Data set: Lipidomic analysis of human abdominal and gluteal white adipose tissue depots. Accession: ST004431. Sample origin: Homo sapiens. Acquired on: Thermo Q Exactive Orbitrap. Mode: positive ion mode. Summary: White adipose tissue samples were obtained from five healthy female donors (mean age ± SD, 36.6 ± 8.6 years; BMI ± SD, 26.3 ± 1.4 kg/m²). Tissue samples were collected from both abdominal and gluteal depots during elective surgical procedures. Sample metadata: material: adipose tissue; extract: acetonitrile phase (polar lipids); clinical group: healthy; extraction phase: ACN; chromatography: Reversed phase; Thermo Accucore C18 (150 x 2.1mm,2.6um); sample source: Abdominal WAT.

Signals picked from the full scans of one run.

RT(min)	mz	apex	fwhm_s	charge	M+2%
6.81	279.181	7.0e4	154	-	-
6.81	391.830	5.8e4	67	-	-
6.81	378.901	5.7e4	40	-	-
6.86	356.353	2.3e5	11	-	-
6.86	654.495	2.0e5	13	-	-
6.86	556.422	7.7e4	32	-	-
6.86	341.270	5.7e4	32	-	-
6.90	508.458	4.0e5	40	1	-
6.90	584.381	8.5e4	85	-	-
6.90	354.895	8.5e4	197	-	-
6.90	490.871	8.4e4	109	-	-
6.90	776.576	7.6e4	37	-	-
6.90	399.348	7.4e4	40	-	-
6.90	292.864	5.1e4	72	-	-
6.94	517.904	1.4e5	48	-	-
6.94	504.861	1.2e5	293	-	-
6.94	270.978	1.0e5	314	-	-
6.94	874.787	6.5e4	96	-	-
6.94	514.377	6.3e4	40	-	-
6.94	740.641	5.9e4	149	-	-
6.99	509.325	6.3e5	35	-	-
6.99	502.411	3.0e5	59	1	-
6.99	798.566	1.5e5	64	1	-
6.99	302.233	7.3e4	154	-	-
6.99	287.149	6.7e4	99	-	-
6.99	411.173	5.9e4	53	-	-
7.03	327.254	6.2e5	56	1	-
7.03	669.447	5.9e5	11	-	-
7.03	664.491	3.0e5	11	-	-
7.03	436.872	1.8e5	272	-	-
7.03	758.570	9.5e4	35	-	-
7.03	562.819	8.0e4	149	-	-
7.03	683.368	6.9e4	48	-	-
7.03	443.833	6.8e4	109	-	-
7.03	257.191	5.6e4	27	-	-
7.08	430.915	5.5e5	280	-	-
7.08	464.432	3.1e5	43	1	-
7.08	326.342	2.9e5	54	-	-
7.08	266.173	2.9e5	32	-	-
7.08	647.514	2.7e5	13	-	-
7.08	530.442	1.4e5	35	-	-
7.08	358.855	1.4e5	333	-	-
7.08	612.165	1.3e5	29	1	-
7.08	505.865	1.2e5	285	-	-
7.08	317.886	1.1e5	368	-	-
7.08	410.857	1.1e5	227	-	-
7.08	573.851	9.7e4	210	-	-
7.08	969.739	9.0e4	13	-	-
7.08	294.241	7.7e4	59	-	-
7.08	521.850	7.2e4	45	-	-
7.08	257.100	6.9e4	93	-	-
7.12	420.886	3.2e5	253	-	-
7.12	447.905	2.5e5	274	-	-
7.12	379.917	1.8e5	251	-	-
7.12	515.893	1.8e5	240	-	-
7.12	371.102	1.4e5	37	-	-
7.12	971.753	1.4e5	24	1	-
7.12	369.888	1.1e5	309	-	-
7.12	422.883	1.1e5	240	-	-
7.12	259.133	9.5e4	210	-	-
7.12	964.783	9.5e4	11	-	-
7.12	400.416	9.3e4	35	-	-
7.12	659.289	9.2e4	37	-	-
7.12	412.854	7.2e4	162	-	-
7.12	446.889	6.6e4	192	-	-
7.12	486.380	6.2e4	96	-	-
7.12	315.254	6.1e4	139	-	-
7.12	334.876	6.1e4	88	-	-
7.12	427.847	6.0e4	29	-	-
7.17	776.234	6.3e5	11	1	63
7.17	673.529	4.3e5	14	1	-
7.17	300.896	2.9e5	352	1	-
7.17	647.424	2.3e5	11	-	-
7.17	385.874	1.0e5	344	-	-
7.17	561.866	6.3e4	72	-	-
7.17	369.264	5.5e4	43	-	-
7.21	469.391	1.7e5	13	-	-
7.21	572.848	8.2e4	210	-	-
7.21	464.896	6.8e4	101	-	-
7.21	577.520	5.9e4	80	-	-
7.21	284.911	5.6e4	64	-	-
7.21	514.877	5.5e4	69	-	-
7.26	420.406	2.8e5	40	1	-
7.26	403.379	9.0e4	32	-	-
7.26	651.868	7.1e4	181	-	-
7.26	725.522	7.1e4	53	-	-
7.26	532.386	6.1e4	48	-	-
7.26	342.869	5.9e4	50	-	-
7.26	256.963	5.4e4	75	-	-
7.30	488.874	2.2e5	266	-	-
7.30	684.539	1.5e5	11	-	-
7.30	429.261	6.1e4	27	-	-
7.35	270.280	1.1e5	119	-	-
7.35	546.833	6.6e4	162	-	-
7.35	356.289	5.5e4	32	-	-
7.35	482.857	5.5e4	19	-	-
7.39	554.419	2.1e5	11	-	-
7.39	776.580	1.3e5	18	-	-
7.39	283.227	6.5e4	114	-	-
7.39	258.207	5.8e4	91	-	-
